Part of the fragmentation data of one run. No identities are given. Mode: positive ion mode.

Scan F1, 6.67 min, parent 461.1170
MZ | 70.068 | 113.111 | 114.090 | 130.065 | 149.023 | 149.032 | 160.072 | 160.079 | 175.063 | 197.048 | 207.063 | 208.066 | 265.107 | 265.122 | 371.244 | 371.260 | 389.243 | 389.255 | 390.266 | 403.105 | 416.233 | 444.232
abundance | 7 | 7 | 10 | 8 | 19 | 11 | 7 | 13 | 7 | 13 | 20 | 8 | 100 | 19 | 7 | 10 | 11 | 24 | 7 | 9 | 7 | 7

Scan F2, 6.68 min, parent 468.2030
MZ | 114.088 | 114.096 | 114.104 | 117.056 | 143.074 | 145.053 | 157.150 | 160.076 | 161.081 | 187.000 | 248.219 | 268.211 | 270.112 | 281.154 | 291.192 | 293.083 | 296.246 | 303.142 | 306.107 | 309.260 | 369.196 | 414.321
abundance | 4 | 4 | 7 | 3 | 10 | 10 | 4 | 100 | 15 | 5 | 3 | 4 | 3 | 3 | 3 | 3 | 3 | 3 | 3 | 4 | 3 | 3

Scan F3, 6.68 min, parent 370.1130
MZ | 91.054 | 113.066 | 118.086 | 121.102 | 135.082 | 156.051 | 169.060 | 184.080 | 196.179 | 211.052 | 222.117 | 223.105 | 223.137 | 238.085 | 239.045 | 240.048 | 246.152 | 259.118 | 280.167 | 324.143 | 329.182 | 353.211
abundance | 9 | 15 | 9 | 10 | 11 | 15 | 15 | 10 | 12 | 76 | 10 | 11 | 10 | 10 | 100 | 12 | 11 | 10 | 10 | 15 | 13 | 11

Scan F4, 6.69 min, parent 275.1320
MZ | 81.071 | 91.054 | 93.068 | 105.067 | 105.075 | 107.086 | 131.083 | 148.086 | 151.073 | 159.118 | 160.117 | 161.126 | 186.132 | 193.183 | 202.099 | 214.023 | 220.080 | 220.109 | 235.012 | 243.088 | 246.071 | 260.095
abundance | 21 | 32 | 26 | 29 | 59 | 59 | 28 | 24 | 23 | 22 | 21 | 22 | 45 | 100 | 37 | 44 | 25 | 27 | 30 | 66 | 29 | 23

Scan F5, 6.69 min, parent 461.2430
MZ | 111.086 | 129.058 | 135.084 | 152.148 | 227.113 | 249.180 | 257.008 | 265.105 | 266.117 | 295.115 | 301.017 | 308.084 | 332.136 | 345.208 | 360.113 | 369.186 | 375.098 | 389.252 | 396.287 | 401.263 | 406.123 | 443.193
abundance | 23 | 21 | 22 | 19 | 29 | 23 | 22 | 30 | 29 | 18 | 18 | 16 | 35 | 23 | 24 | 18 | 21 | 100 | 24 | 16 | 32 | 19

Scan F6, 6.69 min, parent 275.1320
MZ | 95.083 | 105.069 | 108.088 | 119.091 | 123.086 | 131.087 | 133.100 | 149.095 | 171.128 | 185.067 | 192.174 | 193.179 | 219.099 | 220.112 | 232.099 | 232.110 | 233.134 | 242.027 | 243.092 | 245.071 | 246.225 | 258.226
abundance | 30 | 52 | 37 | 32 | 19 | 77 | 29 | 28 | 31 | 17 | 30 | 26 | 43 | 16 | 67 | 36 | 29 | 25 | 100 | 21 | 24 | 22

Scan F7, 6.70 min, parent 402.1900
MZ | 71.090 | 114.093 | 160.075 | 173.064 | 173.076 | 174.073 | 242.143 | 254.143 | 255.147 | 255.163 | 274.115 | 275.130 | 288.112 | 289.120 | 301.155 | 370.196 | 371.200 | 372.207
abundance | 3 | 2 | 2 | 3 | 4 | 2 | 5 | 7 | 20 | 5 | 2 | 2 | 36 | 6 | 2 | 5 | 100 | 24

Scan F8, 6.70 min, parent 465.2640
MZ | 100.114 | 131.061 | 160.077 | 169.061 | 243.098 | 245.109 | 257.105 | 258.112 | 260.093 | 260.104 | 271.089 | 272.097 | 273.100 | 303.111 | 306.185 | 318.237 | 337.236 | 383.197 | 401.181 | 434.212 | 447.294 | 448.267
abundance | 58 | 73 | 36 | 64 | 69 | 51 | 65 | 43 | 67 | 76 | 60 | 100 | 86 | 66 | 35 | 47 | 62 | 33 | 49 | 37 | 34 | 93

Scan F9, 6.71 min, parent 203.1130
MZ | 77.039 | 93.070 | 95.054 | 103.058 | 105.036 | 105.069 | 116.059 | 117.056 | 119.090 | 130.033 | 130.075 | 131.086 | 133.103 | 147.090 | 147.117 | 160.099 | 161.098 | 163.051 | 163.062 | 170.111 | 176.064 | 188.051
abundance | 48 | 49 | 35 | 34 | 82 | 100 | 29 | 36 | 29 | 30 | 37 | 34 | 53 | 27 | 33 | 39 | 29 | 30 | 44 | 48 | 48 | 29

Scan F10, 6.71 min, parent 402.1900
MZ | 173.072 | 254.150 | 255.150 | 273.100 | 274.124 | 275.110 | 288.114 | 289.116 | 345.166 | 370.181 | 370.199 | 371.200 | 372.203
abundance | 7 | 3 | 22 | 2 | 5 | 4 | 33 | 6 | 3 | 2 | 3 | 100 | 24

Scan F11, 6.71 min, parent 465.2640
MZ | 110.077 | 131.061 | 135.127 | 160.075 | 223.233 | 243.092 | 259.099 | 265.152 | 271.087 | 272.100 | 273.097 | 303.112 | 318.242 | 319.229 | 335.109 | 337.243 | 387.248 | 393.105 | 420.273 | 421.292 | 448.244 | 465.261
abundance | 30 | 69 | 42 | 65 | 32 | 36 | 38 | 36 | 31 | 34 | 84 | 100 | 63 | 54 | 32 | 32 | 30 | 35 | 33 | 30 | 71 | 60

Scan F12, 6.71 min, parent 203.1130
MZ | 77.039 | 105.035 | 105.071 | 116.069 | 117.080 | 119.083 | 121.071 | 127.057 | 131.088 | 137.031 | 142.072 | 145.104 | 147.116 | 150.043 | 159.074 | 162.055 | 171.104 | 175.057 | 176.063 | 176.113 | 188.052 | 188.076
abundance | 50 | 57 | 77 | 43 | 46 | 65 | 49 | 100 | 63 | 51 | 53 | 62 | 81 | 50 | 71 | 49 | 66 | 69 | 49 | 44 | 63 | 74

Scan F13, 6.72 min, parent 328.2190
MZ | 74.026 | 83.088 | 88.040 | 116.032 | 116.037 | 130.086 | 134.050 | 136.092 | 144.102 | 145.053 | 156.077 | 172.103 | 190.110 | 212.169 | 213.172 | 215.087 | 226.180 | 246.169 | 250.013 | 286.149 | 314.087 | 328.218
abundance | 8 | 5 | 35 | 4 | 14 | 22 | 6 | 8 | 100 | 5 | 4 | 4 | 4 | 15 | 4 | 7 | 6 | 9 | 5 | 5 | 5 | 4

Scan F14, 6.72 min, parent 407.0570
MZ | 112.111 | 132.992 | 135.089 | 147.122 | 160.077 | 173.099 | 198.968 | 211.165 | 242.949 | 242.962 | 282.075 | 304.346 | 319.230 | 325.033 | 325.190 | 343.240 | 348.227 | 379.123 | 379.189 | 389.224 | 389.280 | 390.169
abundance | 23 | 19 | 17 | 18 | 29 | 15 | 95 | 19 | 46 | 56 | 21 | 19 | 27 | 100 | 17 | 17 | 26 | 16 | 25 | 29 | 15 | 16

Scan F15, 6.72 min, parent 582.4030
MZ | 104.106 | 114.093 | 184.070 | 262.103 | 265.111 | 282.256 | 284.213 | 325.279 | 390.164 | 397.307 | 404.112 | 409.329 | 423.240 | 482.360 | 508.239 | 510.387 | 511.892 | 516.409 | 525.320 | 551.273 | 552.260 | 573.367
abundance | 65 | 44 | 54 | 44 | 84 | 42 | 54 | 66 | 44 | 67 | 65 | 63 | 98 | 58 | 81 | 44 | 61 | 100 | 45 | 78 | 46 | 44

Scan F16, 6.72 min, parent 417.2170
MZ | 117.058 | 144.069 | 147.123 | 187.086 | 216.129 | 224.116 | 255.171 | 282.111 | 290.070 | 293.209 | 295.037 | 306.170 | 330.076 | 335.183 | 340.199 | 358.135 | 359.199 | 377.150 | 386.138 | 400.339 | 402.160 | 417.217
abundance | 30 | 30 | 48 | 25 | 25 | 25 | 29 | 27 | 25 | 28 | 45 | 29 | 33 | 28 | 31 | 26 | 54 | 35 | 26 | 26 | 69 | 100

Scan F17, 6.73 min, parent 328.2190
MZ | 55.056 | 70.027 | 77.037 | 88.040 | 91.055 | 93.068 | 116.035 | 130.085 | 144.101 | 144.110 | 172.097 | 212.161 | 212.181 | 226.171 | 226.184 | 236.120 | 246.181 | 271.209 | 271.240 | 282.215 | 287.179 | 295.144
abundance | 8 | 5 | 8 | 17 | 5 | 6 | 26 | 18 | 100 | 48 | 6 | 9 | 7 | 6 | 20 | 14 | 8 | 5 | 6 | 6 | 14 | 6

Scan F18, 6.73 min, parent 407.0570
MZ | 97.066 | 114.095 | 115.032 | 144.078 | 198.967 | 198.975 | 214.123 | 224.125 | 232.092 | 242.953 | 242.964 | 250.179 | 255.120 | 281.044 | 282.221 | 286.104 | 286.130 | 325.030 | 325.045 | 326.038 | 331.181 | 378.678
abundance | 24 | 26 | 25 | 24 | 40 | 27 | 29 | 27 | 24 | 100 | 45 | 34 | 30 | 30 | 24 | 40 | 28 | 70 | 37 | 24 | 30 | 38

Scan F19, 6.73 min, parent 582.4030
MZ | 109.071 | 130.078 | 144.071 | 181.057 | 184.081 | 194.127 | 223.009 | 235.147 | 237.147 | 247.122 | 251.098 | 315.082 | 323.245 | 335.098 | 342.243 | 360.183 | 379.334 | 405.138 | 452.971 | 541.201 | 551.238 | 565.339
abundance | 42 | 55 | 59 | 41 | 43 | 43 | 55 | 41 | 44 | 48 | 52 | 59 | 55 | 41 | 42 | 49 | 68 | 70 | 44 | 46 | 100 | 47

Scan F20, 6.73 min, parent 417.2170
MZ | 83.092 | 112.112 | 121.032 | 127.082 | 128.068 | 171.153 | 192.106 | 249.044 | 255.159 | 261.253 | 264.195 | 283.119 | 288.137 | 293.726 | 308.124 | 358.244 | 359.147 | 359.203 | 375.175 | 378.207 | 386.150 | 387.130
abundance | 100 | 51 | 72 | 53 | 47 | 49 | 48 | 42 | 46 | 65 | 42 | 51 | 44 | 83 | 48 | 52 | 75 | 46 | 60 | 69 | 81 | 60

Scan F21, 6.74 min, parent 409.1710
MZ | 145.106 | 147.004 | 147.010 | 147.019 | 164.037 | 176.035 | 214.088 | 232.097 | 233.101 | 278.106 | 392.221 | 409.169
abundance | 3 | 8 | 18 | 2 | 3 | 6 | 4 | 100 | 11 | 10 | 3 | 3

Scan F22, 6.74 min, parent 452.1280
MZ | 137.103 | 146.075 | 160.078 | 160.086 | 162.055 | 184.078 | 223.062 | 253.189 | 254.223 | 256.051 | 279.089 | 304.775 | 305.141 | 316.193 | 333.139 | 371.176 | 372.116 | 386.143 | 389.121 | 390.128 | 434.213 | 435.309
abundance | 28 | 25 | 54 | 29 | 36 | 25 | 32 | 26 | 43 | 27 | 30 | 52 | 26 | 26 | 30 | 36 | 29 | 25 | 28 | 100 | 31 | 39

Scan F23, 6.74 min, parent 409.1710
MZ | 147.007 | 158.096 | 160.079 | 164.028 | 166.126 | 167.111 | 176.033 | 194.067 | 232.097 | 233.099 | 233.109 | 239.135 | 243.189 | 267.099 | 274.097 | 278.095 | 278.106 | 278.124 | 303.195 | 304.205 | 351.169 | 366.183
abundance | 13 | 2 | 3 | 3 | 2 | 2 | 3 | 2 | 100 | 5 | 6 | 2 | 2 | 2 | 3 | 3 | 7 | 3 | 3 | 3 | 3 | 3

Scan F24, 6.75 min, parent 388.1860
MZ | 81.072 | 91.051 | 128.013 | 147.082 | 175.129 | 181.123 | 185.080 | 259.098 | 266.167 | 269.075 | 271.094 | 290.226 | 305.908 | 322.255 | 325.297 | 326.289 | 356.052 | 357.063 | 359.022 | 361.127 | 371.194 | 388.188
abundance | 39 | 63 | 44 | 42 | 41 | 43 | 47 | 49 | 61 | 55 | 41 | 47 | 66 | 41 | 100 | 43 | 47 | 57 | 46 | 47 | 50 | 50

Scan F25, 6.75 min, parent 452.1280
MZ | 100.114 | 131.120 | 138.135 | 139.115 | 160.077 | 162.068 | 167.070 | 221.089 | 226.130 | 245.119 | 293.179 | 313.780 | 314.077 | 326.134 | 352.292 | 353.231 | 366.157 | 374.206 | 384.866 | 391.134 | 412.276 | 437.207
abundance | 45 | 39 | 42 | 100 | 73 | 43 | 44 | 66 | 55 | 43 | 54 | 84 | 69 | 53 | 41 | 45 | 73 | 45 | 54 | 71 | 41 | 74

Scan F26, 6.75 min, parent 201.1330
MZ | 105.070 | 117.071 | 128.063 | 129.070 | 141.070 | 142.075 | 143.088 | 144.089 | 144.095 | 145.091 | 145.105 | 156.096 | 157.096 | 157.105 | 158.098 | 159.111 | 159.123 | 171.117 | 172.117 | 172.127 | 173.134 | 186.143
abundance | 9 | 11 | 7 | 39 | 9 | 7 | 15 | 13 | 36 | 7 | 12 | 15 | 19 | 21 | 14 | 24 | 52 | 100 | 7 | 10 | 14 | 17

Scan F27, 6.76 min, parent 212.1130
MZ | 182.096 | 184.110 | 185.123 | 196.114 | 197.088 | 197.121 | 198.122 | 198.130
abundance | 5 | 8 | 3 | 65 | 2 | 100 | 6 | 8

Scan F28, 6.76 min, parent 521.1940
MZ | 117.060 | 130.066 | 151.025 | 158.059 | 160.073 | 160.079 | 175.089 | 199.121 | 200.095 | 201.103 | 246.126 | 275.124 | 333.209 | 341.251 | 360.158 | 395.153 | 404.176 | 404.188 | 405.187 | 446.213 | 503.315 | 521.197
abundance | 13 | 49 | 13 | 15 | 13 | 14 | 19 | 14 | 100 | 30 | 30 | 37 | 15 | 15 | 13 | 15 | 14 | 25 | 15 | 14 | 15 | 16

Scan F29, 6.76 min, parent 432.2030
MZ | 100.111 | 121.076 | 136.064 | 175.116 | 258.109 | 269.119 | 271.086 | 271.098 | 272.090 | 272.101 | 299.107 | 300.178 | 301.094 | 302.106 | 302.121 | 303.101 | 303.114 | 313.106 | 317.191 | 351.121 | 401.184 | 432.203
abundance | 10 | 10 | 18 | 8 | 8 | 17 | 38 | 30 | 19 | 12 | 12 | 7 | 11 | 100 | 16 | 11 | 18 | 8 | 14 | 11 | 16 | 11

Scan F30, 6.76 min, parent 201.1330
MZ | 105.073 | 114.027 | 117.067 | 119.087 | 129.068 | 129.075 | 131.085 | 132.087 | 132.098 | 133.101 | 143.085 | 144.093 | 145.103 | 153.072 | 157.098 | 157.109 | 158.118 | 159.117 | 171.117 | 172.117 | 172.132 | 173.045
abundance | 17 | 8 | 21 | 11 | 19 | 17 | 21 | 13 | 8 | 17 | 10 | 56 | 21 | 9 | 34 | 20 | 20 | 84 | 100 | 20 | 16 | 14

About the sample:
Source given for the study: cover crops
Preparation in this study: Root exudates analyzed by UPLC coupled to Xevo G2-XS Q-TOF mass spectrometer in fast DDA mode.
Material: root exudate
Title: CoverCrop RootExudates LCMS/MS DDA
Accession: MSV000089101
